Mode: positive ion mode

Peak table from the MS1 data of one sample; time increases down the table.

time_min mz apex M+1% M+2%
0.97 176.035 1.6e4 - -
0.98 194.151 5.1e3 - -
1.00 86.095 5.3e4 5 -
1.00 319.152 2.0e4 - -
1.00 234.062 1.1e4 - -
1.00 454.215 7.0e3 - -
1.00 301.142 3.2e4 - -
1.00 432.235 3.2e4 19 -
1.00 347.147 2.5e4 - -
1.00 470.185 1.7e4 15 -
1.00 399.110 1.4e4 12 -
1.00 364.137 9.1e3 12 -
1.00 300.003 7.7e3 - -
1.00 275.087 6.9e3 - -
1.00 360.178 5.6e3 20 -
1.00 488.195 5.1e3 20 -
1.01 200.074 9.3e3 - -
1.01 233.043 9.2e3 - -
1.02 215.923 4.2e4 - -
1.02 241.981 3.7e4 - -
1.02 198.941 2.0e4 - -
1.02 77.038 1.5e4 - -
1.02 88.021 1.5e4 - -
1.02 299.048 1.4e4 - -
1.02 231.909 1.2e4 - -
1.02 350.836 1.0e4 - -
1.02 220.875 9.9e3 - -
1.02 151.032 6.4e3 - -
1.03 385.126 1.6e4 - -
1.04 170.064 7.8e3 18 -
1.05 137.046 1.2e4 - -
1.06 123.040 6.9e3 - -
1.11 189.007 5.6e3 - -
1.11 130.967 1.4e4 - -
1.14 141.959 2.9e4 - -
1.15 113.964 2.3e4 - -
1.17 128.950 1.6e4 - -
1.18 257.975 5.7e3 - -
1.20 158.961 7.4e3 - -
1.20 165.047 7.3e3 - -
1.26 290.085 6.3e3 12 -
1.26 268.103 2.7e4 12 -
1.26 136.062 1.3e4 - -
1.29 348.069 1.7e4 14 -
1.30 255.942 7.1e3 - -
1.30 195.964 5.7e3 - -
1.34 257.975 6.0e3 25 -
1.35 257.979 5.9e3 - -
1.37 255.945 7.9e3 - -
1.38 185.115 5.8e3 - -
1.38 110.008 2.8e4 - -
1.41 316.052 6.2e3 - -
1.47 284.099 9.2e3 - -
1.48 152.057 5.1e4 7 -
1.48 306.081 1.5e4 - -
1.48 119.034 6.4e3 - -
1.48 309.043 6.4e3 - -
1.48 322.054 5.3e3 - -
1.48 159.027 1.4e4 - -
1.48 371.049 6.7e3 - -
1.49 353.041 2.0e4 15 -
1.49 220.999 1.4e4 - -
1.49 229.152 6.0e3 - -
1.52 88.952 2.5e4 - -
1.52 141.000 2.0e4 - -
1.52 77.038 1.6e4 - -
1.52 88.022 1.3e4 - -
1.52 318.879 1.2e4 - -
1.52 188.919 1.2e4 - -
1.52 163.028 1.0e4 - -
1.52 220.876 8.8e3 - -
1.52 231.907 8.8e3 - -
1.53 214.089 7.1e4 10 -
1.55 255.942 7.4e3 - -
1.55 257.975 6.3e3 - -
1.56 195.961 5.2e3 - -
1.58 185.115 6.1e3 - -
1.61 257.979 6.0e3 - -
1.66 236.070 3.0e4 - -
1.66 173.078 1.7e4 - -
1.69 290.945 8.7e3 - -
1.70 220.023 6.8e3 - -
1.71 257.979 7.5e3 - -
1.71 218.151 1.1e4 12 -
1.72 160.987 1.5e4 - -
1.72 203.034 9.1e3 - -
1.72 220.026 7.0e3 - -
1.72 158.961 6.7e3 - -
1.74 128.019 2.3e4 - -
1.74 273.954 1.3e4 - -
1.74 159.968 1.0e4 - -
1.75 118.122 9.9e3 10 -
1.75 79.018 8.0e3 - -
1.75 255.942 7.1e3 - -
1.75 187.055 6.0e3 - -
1.77 275.073 8.8e3 - -
1.78 134.117 1.2e4 8 -
1.78 123.054 9.8e3 - -
1.78 291.052 6.2e3 - -
1.78 293.073 5.3e3 - -
1.82 297.105 5.0e3 - -
1.83 139.018 7.4e3 - -
1.83 192.066 6.9e3 12 -
1.84 167.012 9.1e3 - -
1.85 255.945 8.1e3 - -
1.86 185.023 6.9e3 - -
1.87 346.033 1.7e4 27 -
1.87 355.037 1.3e4 23 -
1.87 542.067 1.3e4 18 -
1.87 327.061 1.2e4 25 -
1.87 630.081 1.2e4 20 -
1.87 136.062 1.1e4 - -
1.87 653.108 8.4e3 28 -
1.87 334.521 6.8e3 - -
1.88 112.050 1.3e4 - -
1.88 153.041 5.3e4 - -
1.88 152.056 1.4e4 - -
1.88 354.029 6.7e3 - -
1.89 307.065 2.3e4 12 -
1.89 479.581 1.1e4 15 -
1.89 310.177 8.3e3 18 -
1.89 498.555 6.6e3 54 -
1.89 477.156 5.2e3 40 -
1.89 669.104 5.0e3 42 -
1.90 654.093 5.5e3 27 -
1.90 302.001 1.3e4 - -
1.90 333.990 1.2e4 - -
1.90 234.059 1.1e4 25 -
1.90 263.071 7.7e3 - -
1.91 250.038 7.3e4 11 -
1.91 120.336 6.9e4 - -
1.91 149.060 4.5e4 - -
1.91 102.046 3.7e4 - -
1.91 91.054 3.6e4 8 -
1.91 119.072 2.7e4 - -
1.91 572.137 2.3e4 - -
1.91 120.879 2.1e4 - -
1.91 93.069 2.0e4 9 -
1.91 131.049 1.9e4 11 -
1.91 77.039 1.9e4 5 -
1.91 247.128 1.7e4 - -
1.91 204.032 1.6e4 - -
1.91 188.069 1.2e4 - -
1.91 534.191 1.1e4 32 -
1.91 453.063 9.9e3 - -
1.91 391.094 9.4e3 - -
1.91 117.058 8.7e3 - -
1.91 388.085 7.3e3 48 -
1.91 245.061 6.3e3 - -
1.91 467.078 5.6e3 - -
1.91 267.029 1.7e4 - -
1.92 279.092 7.9e3 24 -
1.92 439.596 7.0e3 - -
1.92 573.142 1.1e4 22 -
1.93 306.049 1.1e4 20 -
1.93 462.101 6.4e3 - -
1.93 396.127 6.1e3 - -
1.93 367.148 2.3e4 22 -
1.94 336.069 3.0e4 12 7
1.94 617.201 1.2e4 24 -
1.94 376.131 6.8e3 - -
1.94 440.967 6.8e3 - -
1.94 441.217 5.9e3 28 -
1.94 587.619 5.8e3 88 -
1.95 401.212 6.4e3 - -
1.96 240.099 1.1e4 17 -
1.96 240.102 1.3e4 15 -
1.96 262.083 6.1e3 - -
1.96 263.593 5.0e3 - -
1.97 136.062 2.2e4 - -
1.97 488.235 1.8e4 22 8
1.97 263.596 6.2e3 30 -
1.97 342.164 5.1e3 - -
1.98 305.087 1.5e4 15 -
1.98 282.119 1.3e4 - -
1.99 140.016 2.4e4 - -
1.99 208.042 1.6e4 - -
1.99 293.057 8.8e3 12 -
1.99 309.022 7.2e3 - -
1.99 182.028 6.8e3 - -
1.99 225.069 5.5e3 - -
1.99 594.300 5.2e3 32 -
2.00 79.018 5.4e3 - -
2.02 241.981 3.6e4 - -
2.02 88.952 2.6e4 - -
2.02 336.194 1.5e4 - -
2.02 198.939 1.4e4 - -
2.02 88.022 1.2e4 - -
2.02 273.955 1.1e4 - -
2.02 188.919 1.1e4 - -
2.02 77.038 1.1e4 - -
2.02 231.908 9.0e3 - -
2.02 151.035 8.2e3 - -
2.02 236.070 7.8e3 - -
2.03 311.000 7.0e3 - -
2.04 348.103 1.0e4 15 -
2.04 134.117 5.4e3 - -
2.05 236.073 7.8e3 - -
2.05 247.128 1.0e4 - -
2.05 255.942 9.8e3 - -
2.05 472.240 6.0e3 - -
2.06 311.124 1.7e4 14 -
2.07 572.768 5.8e3 - -
2.07 572.519 5.1e3 74 -
2.08 160.987 1.4e4 - -
2.08 386.559 5.1e3 79 -
2.10 172.309 3.0e4 - -
2.11 258.064 2.9e4 - -
2.11 129.537 9.0e3 - -
2.11 150.049 9.0e3 15 -
2.11 299.091 8.3e3 - -
2.11 317.102 6.0e3 - -
2.11 242.100 2.9e4 10 -
2.11 138.542 1.0e4 - -
2.11 202.108 9.3e3 - -
2.13 152.071 1.1e4 - -
2.13 334.111 6.2e3 - -
2.13 252.071 7.1e3 - -
2.14 384.115 4.2e4 15 3
2.15 272.936 6.1e3 - -
2.15 247.128 3.2e4 - -
2.15 185.023 7.5e3 - -
2.15 234.078 6.1e3 14 -
2.16 201.123 6.5e3 - -
2.17 236.070 6.6e3 - -
2.17 257.975 6.6e3 - -
2.17 70.013 5.7e3 - -
2.18 257.979 5.6e3 - -
2.18 202.014 5.2e3 - -
2.20 207.110 2.0e4 - -
2.20 201.044 8.8e3 - -
2.20 154.990 5.6e3 - -
2.21 118.122 6.5e3 - -
2.21 425.680 5.7e3 30 -
2.21 128.019 1.4e4 - -
2.22 232.154 1.6e4 - -
2.22 417.245 5.5e3 - -
2.23 139.018 9.1e3 - -
2.23 218.151 7.1e3 - -
2.24 302.195 3.7e4 15 -
2.24 142.976 2.6e4 - -
2.24 485.357 6.8e3 27 -
2.27 272.933 6.8e3 - -
2.27 296.134 5.1e3 - -
2.27 229.155 8.3e3 - -
2.27 340.146 7.5e3 29 -
2.27 635.322 7.5e3 42 -
2.28 553.954 7.6e3 96 -
2.28 340.152 6.2e3 35 -
2.28 181.071 6.7e3 - -
2.30 320.077 8.9e3 - -
2.30 136.062 2.3e4 - -
2.30 255.945 1.2e4 - -
2.30 272.936 6.5e3 - -
2.30 239.966 6.4e3 - -
2.30 230.138 5.4e3 - -
2.32 448.240 6.6e3 - -
2.33 346.222 1.4e4 19 -
2.33 447.990 8.1e3 - -
2.33 596.982 5.2e3 101 -
2.33 229.152 5.0e3 - -
2.33 485.355 6.2e4 23 -
2.33 243.184 3.4e4 - -
2.33 289.049 3.2e4 - -
2.33 227.081 3.1e4 - -
2.34 159.092 5.9e4 - -
2.34 143.074 5.3e4 - -
2.34 188.318 5.1e4 - -
2.34 117.056 4.9e4 - -
2.34 132.081 4.5e4 11 -
2.34 115.054 4.3e4 13 -
2.34 227.078 3.2e4 12 -
2.34 142.065 2.7e4 - -
2.34 130.064 2.5e4 14 -
2.34 447.133 1.7e4 - -
2.34 243.044 1.6e4 - -
2.34 306.039 1.4e4 - -
2.34 160.076 1.2e4 - -
2.34 373.002 9.5e3 16 -
2.34 284.071 9.5e3 - -
2.34 341.012 7.2e3 - -
2.34 91.054 6.8e3 - -
2.34 302.082 6.7e3 16 -
2.34 622.324 6.1e3 51 -
2.34 290.055 5.1e3 - -
2.34 302.078 5.0e3 21 -
2.35 261.143 2.2e4 - -
2.36 383.140 8.5e3 34 -
2.36 727.322 5.7e3 27 -
2.37 257.975 5.3e3 - -
2.37 386.626 1.4e4 39 -
2.37 734.297 1.3e4 34 -
2.37 234.078 5.8e3 - -
2.37 236.999 5.1e3 - -
2.38 441.331 1.3e4 26 -
2.38 577.259 9.7e3 27 -
2.38 221.169 1.1e4 - -
2.38 475.252 8.0e3 55 -
2.38 475.506 6.3e3 - -
2.39 143.997 6.4e4 - -
2.39 281.113 1.2e4 - -
2.39 475.501 7.0e3 - -
2.39 298.042 5.6e3 - -
2.39 532.778 6.7e3 - -
2.39 532.531 5.6e3 75 -
2.40 509.606 5.6e3 79 -
2.40 257.979 5.3e3 - -
2.40 236.070 5.6e3 - -
2.41 597.312 9.6e3 89 -
2.41 624.319 6.3e3 89 -
2.42 261.143 6.1e4 11 -
2.42 412.559 5.4e3 34 -
2.42 132.102 5.1e3 - -
2.42 442.744 6.7e3 - -
2.42 676.340 5.8e3 - -
2.42 390.183 5.2e3 - -
2.43 378.629 6.0e3 - -
2.43 305.155 5.6e4 12 -
2.44 283.175 2.0e4 - -
2.45 155.154 1.7e4 10 -
2.45 529.789 1.2e4 52 -
2.45 272.933 7.1e3 - -
2.45 316.211 9.0e3 - -
2.46 272.936 7.3e3 - -
2.46 279.684 5.3e3 - -
2.47 547.951 8.4e3 85 -
2.48 470.722 6.9e3 49 -
2.48 118.122 6.2e3 - -
2.48 301.118 6.2e3 16 -
2.49 662.661 5.9e3 - -
2.49 384.772 1.5e4 42 -
2.50 174.021 5.2e3 - -
2.51 344.180 7.9e3 - -
2.51 269.126 6.5e3 - -
2.51 257.975 5.2e3 - -
2.52 298.045 7.3e4 12 -
2.52 88.952 2.5e4 - -
2.52 318.879 1.4e4 - -
2.52 188.919 1.3e4 - -
2.52 88.022 1.1e4 - -
2.52 273.955 1.1e4 - -
2.52 231.908 1.1e4 - -
2.52 120.081 8.4e3 - -
2.52 280.098 8.2e3 - -
2.52 77.038 5.6e3 - -
2.52 167.013 1.6e4 - -
2.52 585.372 1.1e4 - -
2.53 407.219 3.3e4 20 6
2.53 429.202 5.8e3 - -
2.53 126.991 5.1e3 - -
2.54 295.129 3.9e4 14 -
2.54 195.087 6.9e3 - -
2.54 166.086 5.7e3 - -
2.54 272.933 7.7e3 - -
2.55 130.158 7.6e3 - -
2.56 349.184 5.6e4 14 -
2.56 327.201 2.7e4 14 -
2.56 344.227 1.9e4 13 -
2.56 622.925 6.4e3 - -
2.56 239.966 6.4e3 - -
2.56 623.123 5.7e3 - -
2.56 600.716 5.0e3 - -
2.56 500.263 1.9e4 66 -
2.56 600.116 1.9e4 - -
2.56 600.316 1.5e4 - -
2.56 500.098 1.2e4 100 -
2.56 599.914 1.2e4 19 -
2.56 600.515 1.0e4 - -
2.56 519.270 6.7e3 61 -
2.57 272.936 7.2e3 - -
2.58 450.758 7.7e3 60 -
2.58 218.151 6.1e3 15 -
2.58 358.197 8.1e3 - -
2.60 544.776 9.0e3 67 -
2.60 627.998 8.2e3 - -
2.60 538.287 5.2e3 - -
2.60 660.917 7.2e4 - -
2.60 770.738 7.0e4 3 -
2.60 709.648 6.8e4 42 -
2.60 710.506 6.2e4 - -
2.60 660.632 5.9e4 4 -
2.60 770.568 5.4e4 109 -
2.60 661.060 5.0e4 - -
2.60 827.752 4.5e4 - -
2.60 771.067 4.2e4 - -
2.60 834.581 3.8e4 - -
2.60 993.302 3.5e4 30 -
2.60 578.303 3.5e4 - -
2.60 993.898 3.4e4 - -
2.60 578.430 3.2e4 - -
2.60 679.068 2.8e4 - -
2.60 661.202 2.8e4 - -
2.60 715.357 2.8e4 - -
2.60 679.207 2.6e4 - -
2.60 578.179 2.5e4 48 -
2.60 578.558 2.3e4 - -
2.60 924.674 2.2e4 - -
2.60 678.927 2.1e4 - -
2.60 770.397 2.1e4 63 -
2.60 660.487 2.1e4 30 -
